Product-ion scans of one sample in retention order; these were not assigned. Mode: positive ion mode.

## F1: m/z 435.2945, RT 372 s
<peaks>
(107.082, 13)
(111.038, 13)
(113.056, 15)
(123.082, 11)
(137.111, 13)
(138.058, 11)
(144.924, 13)
(155.070, 100)
(156.080, 11)
(157.086, 12)
(164.139, 9)
(191.106, 10)
(203.076, 12)
(212.058, 9)
(218.111, 11)
(219.121, 11)
(233.150, 9)
(251.107, 11)
(254.083, 14)
(256.067, 17)
(261.160, 10)
(262.137, 11)
(264.086, 9)
(271.187, 9)
(290.139, 9)
(317.205, 9)
(392.222, 11)
(396.142, 10)
</peaks>

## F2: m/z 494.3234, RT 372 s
<peaks>
(95.085, 11)
(100.987, 13)
(109.089, 8)
(123.119, 16)
(135.112, 12)
(136.124, 7)
(137.082, 8)
(155.008, 15)
(156.042, 11)
(167.167, 10)
(224.899, 9)
(227.995, 9)
(230.078, 21)
(294.103, 8)
(295.236, 7)
(303.053, 8)
(322.170, 10)
(322.315, 8)
(326.106, 7)
(339.287, 100)
(340.299, 18)
(350.358, 8)
(354.354, 10)
(367.372, 8)
(374.162, 11)
(382.247, 11)
(415.143, 9)
(419.246, 7)
</peaks>

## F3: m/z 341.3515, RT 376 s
<peaks>
(95.086, 4)
(103.137, 5)
(105.033, 100)
(105.067, 3)
(106.036, 16)
(109.104, 5)
(119.083, 7)
(134.107, 3)
(163.075, 83)
(163.134, 4)
(164.079, 4)
(187.135, 4)
(195.128, 3)
(197.017, 4)
(227.047, 3)
(239.239, 9)
(240.239, 3)
(246.090, 3)
(277.067, 3)
(282.274, 4)
(285.061, 4)
(296.291, 11)
(322.309, 3)
(323.318, 4)
(324.332, 23)
(325.339, 4)
(326.295, 3)
(341.353, 15)
</peaks>

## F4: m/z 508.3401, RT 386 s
<peaks>
(131.028, 9)
(141.055, 10)
(149.102, 14)
(184.086, 7)
(192.951, 13)
(198.113, 7)
(203.061, 7)
(206.099, 13)
(213.116, 12)
(227.134, 8)
(245.120, 7)
(253.205, 8)
(255.117, 11)
(256.257, 11)
(261.249, 9)
(320.113, 9)
(324.109, 10)
(336.319, 7)
(353.304, 100)
(354.306, 11)
(354.358, 8)
(361.194, 7)
(375.012, 6)
(394.022, 7)
(405.170, 8)
(430.158, 8)
(489.229, 8)
(506.349, 7)
</peaks>

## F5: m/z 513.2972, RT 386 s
<peaks>
(120.957, 3)
(125.096, 3)
(150.130, 2)
(194.999, 8)
(335.225, 2)
(353.301, 17)
(353.342, 3)
(393.294, 4)
(455.251, 6)
(471.215, 9)
(472.225, 3)
(473.261, 100)
(474.269, 2)
(489.226, 29)
(490.231, 8)
</peaks>

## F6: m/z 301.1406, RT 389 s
<peaks>
(107.997, 14)
(109.098, 13)
(117.068, 12)
(124.089, 12)
(133.088, 15)
(142.072, 13)
(145.094, 12)
(157.099, 14)
(159.116, 11)
(161.093, 18)
(161.130, 20)
(165.976, 100)
(169.136, 13)
(169.997, 15)
(170.184, 11)
(197.138, 14)
(201.172, 12)
(203.127, 11)
(207.031, 13)
(212.237, 15)
(212.265, 12)
(219.871, 16)
(241.074, 17)
(253.189, 18)
(265.018, 13)
(268.020, 24)
(281.044, 14)
(301.144, 72)
</peaks>

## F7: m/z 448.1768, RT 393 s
<peaks>
(111.935, 2)
(127.147, 2)
(155.014, 2)
(157.011, 5)
(179.014, 4)
(185.042, 3)
(186.100, 3)
(232.040, 6)
(232.054, 7)
(239.147, 3)
(251.125, 3)
(273.143, 2)
(315.049, 2)
(315.166, 2)
(346.310, 2)
(372.087, 3)
(391.355, 3)
(391.389, 3)
(404.185, 100)
(404.244, 2)
(405.192, 17)
(406.190, 4)
(422.209, 2)
(448.181, 21)
</peaks>

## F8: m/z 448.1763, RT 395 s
<peaks>
(121.025, 3)
(145.081, 3)
(150.050, 4)
(155.087, 3)
(163.017, 4)
(179.018, 3)
(184.098, 3)
(204.002, 2)
(232.031, 3)
(274.716, 2)
(288.180, 3)
(290.786, 4)
(304.166, 3)
(308.133, 3)
(325.331, 2)
(344.203, 3)
(385.159, 2)
(391.364, 3)
(404.185, 65)
(405.121, 2)
(405.186, 13)
(405.251, 3)
(406.185, 3)
(431.152, 3)
(432.288, 3)
(445.377, 4)
(446.362, 2)
(448.176, 100)
</peaks>

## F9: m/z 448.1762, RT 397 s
<peaks>
(119.055, 2)
(129.066, 1)
(133.061, 1)
(156.021, 2)
(163.013, 2)
(167.995, 3)
(179.017, 3)
(185.132, 1)
(195.121, 2)
(201.093, 1)
(218.127, 3)
(219.128, 1)
(232.040, 3)
(384.108, 2)
(385.121, 1)
(404.185, 61)
(405.188, 14)
(406.183, 3)
(407.192, 1)
(448.176, 100)
</peaks>

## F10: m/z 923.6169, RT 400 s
<peaks>
(133.105, 3)
(149.063, 3)
(165.953, 3)
(323.023, 3)
(323.195, 100)
(324.198, 26)
(329.193, 3)
(341.208, 63)
(342.203, 6)
(343.224, 5)
(349.170, 3)
(357.249, 3)
(364.221, 3)
(369.126, 5)
(369.200, 3)
(431.135, 3)
(448.173, 7)
(449.175, 5)
(467.716, 3)
(470.285, 3)
(497.213, 3)
(506.271, 3)
(554.833, 3)
(649.126, 3)
(666.636, 3)
(756.861, 3)
(863.279, 3)
(922.009, 6)
</peaks>

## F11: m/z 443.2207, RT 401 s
<peaks>
(100.041, 11)
(107.081, 9)
(109.066, 12)
(119.064, 8)
(155.016, 100)
(162.098, 7)
(179.104, 8)
(184.043, 18)
(186.087, 8)
(192.144, 9)
(198.070, 8)
(210.044, 9)
(222.129, 7)
(229.154, 12)
(241.202, 9)
(248.018, 8)
(255.214, 10)
(257.189, 12)
(272.057, 60)
(273.059, 10)
(292.069, 8)
(327.086, 7)
(351.137, 10)
(370.225, 8)
(382.246, 7)
(384.195, 7)
(440.295, 12)
(441.257, 14)
</peaks>

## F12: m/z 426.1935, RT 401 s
<peaks>
(100.043, 24)
(119.058, 35)
(120.069, 6)
(129.049, 6)
(137.132, 7)
(155.014, 100)
(156.014, 6)
(172.045, 8)
(186.034, 6)
(205.080, 6)
(210.055, 8)
(211.052, 5)
(228.073, 9)
(246.010, 5)
(263.042, 7)
(272.055, 27)
(282.119, 6)
(309.081, 7)
(324.330, 20)
(325.325, 16)
(334.984, 6)
(339.150, 6)
(371.345, 7)
(374.712, 6)
(375.175, 7)
(383.232, 5)
(393.195, 7)
(405.230, 7)
</peaks>

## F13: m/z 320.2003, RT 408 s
<peaks>
(103.060, 6)
(105.070, 100)
(106.071, 8)
(106.107, 8)
(119.083, 13)
(123.036, 8)
(124.017, 5)
(132.040, 9)
(132.933, 5)
(147.076, 12)
(148.075, 4)
(149.030, 7)
(150.045, 5)
(159.060, 14)
(163.039, 9)
(171.062, 6)
(192.932, 8)
(208.025, 4)
(215.047, 6)
(216.147, 4)
(229.057, 4)
(255.052, 3)
(261.056, 5)
(266.188, 2)
(287.145, 5)
(289.154, 8)
(304.097, 5)
(318.171, 6)
</peaks>

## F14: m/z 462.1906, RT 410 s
<peaks>
(151.146, 12)
(154.070, 15)
(167.147, 13)
(168.073, 19)
(175.084, 16)
(190.121, 13)
(191.142, 14)
(207.136, 13)
(209.128, 60)
(209.193, 13)
(210.141, 18)
(213.115, 13)
(226.149, 53)
(227.138, 15)
(227.161, 12)
(232.039, 15)
(233.187, 11)
(238.221, 14)
(288.109, 15)
(309.233, 11)
(318.207, 16)
(339.135, 16)
(339.279, 13)
(367.161, 13)
(402.259, 14)
(418.206, 42)
(429.217, 14)
(462.190, 100)
</peaks>

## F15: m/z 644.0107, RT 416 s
<peaks>
(177.119, 12)
(191.107, 10)
(217.108, 9)
(240.244, 10)
(248.162, 10)
(251.180, 9)
(257.215, 12)
(263.118, 10)
(269.116, 10)
(272.133, 11)
(298.271, 10)
(315.199, 10)
(341.174, 10)
(341.209, 10)
(343.223, 100)
(344.220, 11)
(350.056, 10)
(359.202, 9)
(372.227, 10)
(389.066, 11)
(407.204, 10)
(483.271, 10)
(500.945, 10)
(513.188, 11)
(526.990, 12)
(568.363, 14)
(584.174, 10)
(644.018, 11)
</peaks>

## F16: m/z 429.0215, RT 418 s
<peaks>
(124.031, 3)
(137.120, 3)
(143.062, 2)
(145.097, 2)
(148.108, 2)
(149.129, 2)
(155.020, 2)
(167.034, 2)
(167.052, 2)
(167.994, 52)
(169.005, 4)
(169.989, 5)
(179.110, 2)
(187.152, 3)
(194.092, 3)
(198.080, 2)
(234.039, 7)
(262.036, 100)
(263.041, 12)
(264.030, 9)
(277.176, 3)
(293.201, 2)
(312.289, 3)
(345.183, 2)
</peaks>

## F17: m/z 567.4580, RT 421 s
<peaks>
(123.116, 11)
(124.119, 12)
(199.063, 5)
(211.029, 4)
(211.088, 5)
(231.036, 4)
(241.113, 4)
(254.157, 5)
(254.239, 4)
(259.123, 6)
(265.185, 6)
(267.194, 5)
(293.241, 5)
(295.223, 100)
(296.223, 5)
(301.203, 5)
(301.233, 6)
(309.283, 14)
(310.284, 7)
(311.190, 4)
(325.208, 4)
(329.197, 6)
(347.209, 12)
(366.335, 25)
(367.336, 12)
(439.269, 5)
(495.330, 5)
(548.461, 4)
</peaks>

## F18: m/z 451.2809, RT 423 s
<peaks>
(105.028, 9)
(125.131, 11)
(135.079, 13)
(140.077, 9)
(144.036, 9)
(147.115, 9)
(167.041, 7)
(173.128, 10)
(182.068, 7)
(184.080, 8)
(185.134, 7)
(189.093, 8)
(208.029, 8)
(211.022, 7)
(225.131, 9)
(293.173, 8)
(300.196, 8)
(317.220, 16)
(327.706, 7)
(337.138, 8)
(339.157, 7)
(344.155, 9)
(344.219, 9)
(353.311, 17)
(377.099, 11)
(377.205, 100)
(378.211, 29)
(436.340, 7)
</peaks>

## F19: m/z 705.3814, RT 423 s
<peaks>
(133.062, 2)
(133.106, 2)
(153.129, 1)
(183.118, 2)
(185.093, 2)
(213.153, 2)
(227.053, 4)
(265.270, 1)
(283.240, 2)
(287.192, 1)
(290.101, 2)
(300.262, 2)
(317.213, 1)
(333.181, 2)
(336.232, 1)
(339.291, 2)
(377.260, 2)
(383.204, 1)
(397.183, 2)
(480.247, 2)
(507.272, 2)
(515.172, 2)
(559.296, 2)
(567.366, 1)
(625.320, 6)
(626.335, 2)
(645.018, 2)
(705.384, 100)
</peaks>

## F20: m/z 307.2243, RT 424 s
<peaks>
(105.069, 7)
(109.015, 10)
(121.028, 9)
(121.107, 8)
(149.021, 20)
(150.123, 11)
(167.993, 100)
(176.051, 7)
(191.145, 8)
(206.121, 6)
(229.191, 7)
(246.127, 10)
(257.220, 7)
(290.103, 5)
</peaks>

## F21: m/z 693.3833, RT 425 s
<peaks>
(125.065, 5)
(175.118, 5)
(184.069, 5)
(195.120, 5)
(211.130, 5)
(217.192, 6)
(229.175, 7)
(310.198, 6)
(337.096, 5)
(350.248, 6)
(355.254, 5)
(356.248, 6)
(364.216, 6)
(381.290, 4)
(388.258, 5)
(389.135, 5)
(398.275, 5)
(402.313, 5)
(410.200, 7)
(410.256, 6)
(523.475, 5)
(524.189, 5)
(524.492, 6)
(609.442, 5)
(650.969, 6)
(690.437, 7)
(691.467, 5)
(693.379, 100)
</peaks>

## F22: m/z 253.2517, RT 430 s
<peaks>
(95.083, 100)
(109.099, 15)
(123.114, 95)
(128.062, 57)
(141.074, 34)
(143.082, 41)
(172.169, 47)
(197.135, 41)
(205.087, 38)
(209.113, 38)
(238.252, 22)
</peaks>

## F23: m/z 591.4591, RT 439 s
<peaks>
(121.099, 14)
(128.069, 15)
(140.998, 11)
(159.119, 11)
(194.031, 15)
(201.020, 10)
(217.128, 9)
(281.109, 9)
(304.263, 38)
(305.211, 10)
(305.262, 34)
(307.177, 11)
(307.224, 100)
(308.240, 18)
(309.245, 15)
(311.180, 12)
(314.096, 8)
(334.219, 26)
(335.213, 15)
(340.192, 13)
(340.238, 9)
(447.356, 9)
(479.176, 14)
(535.306, 22)
(547.269, 12)
(554.383, 11)
(589.294, 9)
(589.557, 9)
</peaks>

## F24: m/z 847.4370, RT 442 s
<peaks>
(113.001, 5)
(116.069, 3)
(147.117, 3)
(178.971, 3)
(184.076, 6)
(219.173, 3)
(236.019, 3)
(239.239, 4)
(266.172, 3)
(280.260, 4)
(299.263, 3)
(311.152, 3)
(330.206, 3)
(352.131, 4)
(432.223, 3)
(435.353, 4)
(467.366, 3)
(487.269, 3)
(551.504, 3)
(664.457, 3)
(707.387, 3)
(735.430, 3)
(741.632, 3)
(752.446, 4)
(787.513, 3)
(811.536, 3)
(844.419, 3)
(847.438, 100)
</peaks>

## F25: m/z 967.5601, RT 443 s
<peaks>
(177.095, 3)
(241.089, 3)
(278.229, 3)
(284.277, 4)
(343.229, 3)
(347.290, 2)
(353.192, 3)
(360.154, 2)
(421.220, 3)
(426.302, 2)
(436.127, 3)
(449.264, 3)
(489.280, 2)
(516.292, 2)
(545.425, 2)
(547.339, 2)
(578.533, 3)
(583.845, 3)
(591.556, 3)
(597.318, 2)
(645.164, 2)
(660.431, 2)
(787.592, 3)
(809.458, 2)
(811.261, 2)
(879.482, 4)
(885.648, 3)
(967.570, 100)
</peaks>

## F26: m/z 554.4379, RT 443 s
<peaks>
(95.086, 5)
(110.104, 4)
(115.020, 6)
(123.119, 8)
(142.077, 4)
(149.136, 4)
(161.130, 5)
(221.128, 4)
(234.113, 5)
(237.079, 4)
(239.142, 6)
(245.132, 4)
(266.015, 5)
(283.263, 49)
(284.272, 7)
(299.200, 4)
(340.317, 100)
(341.322, 22)
(342.331, 4)
(365.402, 7)
(382.399, 4)
(421.192, 4)
(457.974, 4)
(472.358, 4)
(496.850, 4)
(537.394, 5)
(552.532, 4)
(554.442, 10)
</peaks>

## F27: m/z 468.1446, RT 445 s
<peaks>
(102.091, 7)
(105.070, 100)
(106.072, 14)
(123.114, 8)
(133.068, 4)
(168.994, 4)
(176.098, 4)
(197.085, 5)
(202.094, 4)
(209.096, 10)
(224.117, 6)
(253.197, 4)
(260.022, 17)
(262.013, 4)
(286.042, 7)
(287.142, 19)
(311.296, 44)
(312.063, 6)
(312.304, 6)
(328.317, 17)
(364.082, 76)
(364.135, 4)
(365.085, 31)
(366.081, 4)
(368.348, 69)
(369.354, 11)
(390.093, 6)
(468.141, 80)
</peaks>

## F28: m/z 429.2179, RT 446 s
<peaks>
(97.041, 6)
(105.068, 7)
(106.076, 9)
(112.076, 6)
(117.088, 8)
(179.116, 9)
(180.117, 6)
(187.137, 7)
(191.136, 9)
(193.198, 7)
(194.088, 9)
(195.096, 7)
(201.128, 6)
(211.090, 6)
(219.005, 9)
(223.092, 7)
(246.997, 10)
(247.016, 7)
(252.129, 10)
(271.109, 8)
(293.160, 6)
(299.027, 8)
(301.084, 10)
(313.130, 10)
(324.333, 7)
(329.074, 26)
(410.250, 6)
(429.216, 100)
</peaks>

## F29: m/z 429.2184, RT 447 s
<peaks>
(97.037, 4)
(105.072, 12)
(117.855, 5)
(137.091, 5)
(142.120, 10)
(144.069, 6)
(168.999, 4)
(173.094, 5)
(177.121, 5)
(179.124, 9)
(188.045, 8)
(191.147, 11)
(193.074, 5)
(194.012, 8)
(202.109, 6)
(203.127, 4)
(219.000, 13)
(232.099, 6)
(235.199, 4)
(248.006, 5)
(293.170, 5)
(302.215, 5)
(302.246, 5)
(329.075, 7)
(342.078, 5)
(394.221, 5)
(414.253, 5)
(429.222, 100)
</peaks>

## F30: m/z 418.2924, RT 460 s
<peaks>
(105.068, 10)
(131.083, 12)
(132.106, 11)
(166.961, 7)
(167.992, 20)
(186.094, 8)
(195.084, 9)
(197.096, 6)
(206.110, 6)
(213.110, 8)
(219.135, 6)
(225.010, 11)
(236.170, 10)
(251.149, 9)
(270.042, 5)
(283.265, 6)
(306.165, 42)
(307.157, 6)
(314.085, 9)
(340.319, 6)
(357.229, 6)
(364.080, 6)
(372.231, 6)
(388.260, 8)
(394.301, 5)
(415.383, 9)
(416.247, 7)
(418.291, 100)
</peaks>

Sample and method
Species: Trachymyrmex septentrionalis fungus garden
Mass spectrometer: maXis
Sample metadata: material: fungus garden; extract: DCM:MeOH 2:1; method: C18 UHPLC, maXis Q-TOF ESI
Project: 20180213 NSF FGA metadata MassIVE
Keywords: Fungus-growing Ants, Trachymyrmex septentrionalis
